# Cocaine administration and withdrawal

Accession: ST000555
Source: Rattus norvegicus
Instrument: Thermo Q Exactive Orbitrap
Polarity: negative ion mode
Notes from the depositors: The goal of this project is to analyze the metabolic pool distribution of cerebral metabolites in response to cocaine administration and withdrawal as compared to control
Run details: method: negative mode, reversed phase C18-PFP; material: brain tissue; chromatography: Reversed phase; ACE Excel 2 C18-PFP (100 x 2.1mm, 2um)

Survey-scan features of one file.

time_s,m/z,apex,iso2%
345,328.3,7.0e3,-
345,683.3,6.4e3,-
345,203.1,6.3e3,-
345,400.2,6.1e3,-
346,554.2,3.6e4,-
346,393.0,3.0e4,-
346,601.5,2.8e4,-
346,325.4,2.2e4,-
346,850.0,2.1e4,-
346,893.5,1.8e4,-
346,677.9,1.7e4,-
346,926.1,1.6e4,-
346,773.6,1.4e4,-
346,501.4,1.4e4,-
346,538.9,1.3e4,-
346,678.8,1.2e4,-
346,966.5,1.1e4,-
346,631.9,1.1e4,-
346,622.7,1.1e4,-
346,524.4,1.1e4,-
346,381.4,1.0e4,-
346,639.4,9.9e3,-
346,476.3,9.8e3,-
346,242.3,7.9e3,-
346,321.4,7.9e3,-
346,421.3,3.7e4,-
346,602.0,3.6e4,-
346,685.7,3.3e4,-
346,404.3,3.0e4,-
346,314.4,2.9e4,-
346,324.5,2.9e4,-
346,750.7,2.8e4,-
346,550.1,2.7e4,-
346,659.4,2.6e4,-
346,851.3,2.6e4,-
346,435.2,2.5e4,-
346,387.3,2.3e4,-
346,313.2,2.1e4,-
346,453.1,1.7e4,-
346,656.5,1.6e4,-
346,519.5,1.6e4,-
346,286.2,1.6e4,-
346,978.3,1.3e4,-
346,878.5,1.2e4,-
346,688.9,1.2e4,-
346,872.5,1.2e4,-
346,637.5,1.1e4,-
346,411.1,1.0e4,-
346,791.9,1.0e4,-
346,557.6,9.3e3,-
346,189.1,7.7e3,-
346,370.4,7.4e3,-
346,587.6,6.7e3,-
346,598.9,6.2e3,-
346,438.3,5.6e3,-
347,329.3,3.7e4,-
347,707.1,1.8e4,-
347,271.3,1.5e4,-
347,988.0,1.4e4,-
347,461.7,1.2e4,-
347,728.6,1.1e4,-
347,437.5,1.0e4,-
347,894.8,1.0e4,-
347,474.4,7.8e3,-
347,676.9,7.4e3,-
347,451.4,7.3e3,-
347,552.4,6.8e3,-
347,424.4,5.7e3,-
347,405.4,3.5e4,-
347,392.4,2.9e4,-
347,925.4,1.8e4,-
347,627.5,1.7e4,-
347,836.9,1.7e4,-
347,699.4,1.7e4,-
347,962.2,1.5e4,-
347,135.0,1.3e4,-
347,921.2,1.3e4,-
347,775.5,1.2e4,-
347,145.0,1.1e4,-
347,943.6,1.0e4,-
347,243.2,8.1e3,-
347,964.3,6.5e3,-
347,129.0,2.2e4,-
347,504.4,1.7e4,-
347,327.3,1.3e4,-
347,658.6,1.3e4,-
347,113.0,1.1e4,-
347,995.5,1.1e4,-
347,993.2,1.0e4,-
347,953.6,9.0e3,-
347,161.1,8.0e3,-
347,784.6,7.7e3,-
347,745.5,7.3e3,-
347,819.6,7.1e3,-
347,801.7,6.7e3,-
347,455.2,6.6e3,-
347,221.1,5.8e3,-
348,860.6,3.5e4,-
348,282.4,2.8e4,-
348,981.6,1.5e4,-
348,919.5,1.3e4,-
348,838.3,1.3e4,-
348,896.4,1.2e4,-
348,121.1,1.2e4,-
348,918.5,1.1e4,-
348,606.3,1.1e4,-
348,930.2,1.1e4,-
348,233.3,8.7e3,-
348,727.6,8.3e3,-
348,413.2,8.3e3,-
348,93.0,8.2e3,-
348,609.0,6.2e3,-
348,859.6,2.7e4,-
348,930.6,2.2e4,-
348,712.5,1.9e4,-
348,938.7,1.7e4,-
348,973.5,1.6e4,-
348,361.4,1.6e4,-
348,908.4,1.5e4,-
348,972.2,1.4e4,-
348,965.2,1.3e4,-
348,954.4,1.3e4,-
348,621.6,1.0e4,-
348,963.5,1.0e4,-
348,716.7,1.0e4,-
348,441.3,9.9e3,-
348,774.4,9.9e3,-
348,813.5,9.7e3,-
348,412.2,9.0e3,-
348,829.1,8.3e3,-
348,841.5,7.7e3,-
348,975.8,7.5e3,-
348,984.2,6.5e3,-
348,382.3,4.7e4,-
348,904.3,4.6e4,-
348,630.0,4.6e4,-
348,831.6,4.3e4,-
348,703.0,3.3e4,-
348,886.1,2.3e4,-
348,692.6,2.1e4,-
348,899.7,2.0e4,-
348,795.9,1.9e4,-
348,634.8,1.8e4,-
348,787.4,1.8e4,-
348,411.4,1.7e4,-
348,945.2,1.6e4,-
348,878.7,1.6e4,-
348,971.1,1.4e4,-
348,635.7,1.4e4,-
348,949.8,1.1e4,-
348,910.6,1.0e4,-
348,918.2,1.0e4,-
348,543.5,9.7e3,-
348,948.2,9.0e3,-
348,362.5,8.6e3,-
348,844.8,8.4e3,-
348,967.6,8.3e3,-
348,614.3,6.8e3,-
348,795.1,6.3e3,-
348,201.1,6.3e3,-
348,529.0,6.1e3,-
349,227.2,4.9e4,-
349,568.1,4.5e4,-
349,643.6,4.2e4,-
349,379.3,2.0e4,-
349,583.0,1.6e4,-
349,942.0,1.6e4,-
349,683.9,1.6e4,-
349,651.9,1.6e4,-
349,348.4,1.2e4,-
349,205.1,1.2e4,-
349,682.7,1.1e4,-
349,465.3,1.1e4,-
349,666.7,9.8e3,-
349,806.0,9.1e3,-
349,179.1,8.6e3,-
349,542.5,8.3e3,-
349,520.4,7.2e3,-
349,748.5,7.0e3,-
349,757.6,6.2e3,-
349,495.5,5.8e3,-
349,570.1,4.5e4,-
349,887.0,4.4e4,-
349,702.4,2.1e4,-
349,943.1,1.7e4,-
349,790.6,1.7e4,-
349,911.7,1.6e4,-
349,892.5,1.6e4,-
349,101.0,1.4e4,-
349,683.3,1.4e4,-
349,857.7,1.3e4,-
349,883.5,1.2e4,-
349,679.4,1.2e4,-
349,856.5,1.1e4,-
349,960.6,1.1e4,-
349,882.8,1.0e4,-
349,735.7,9.5e3,-
349,628.6,9.2e3,-
349,354.5,8.7e3,-
349,444.3,8.7e3,-
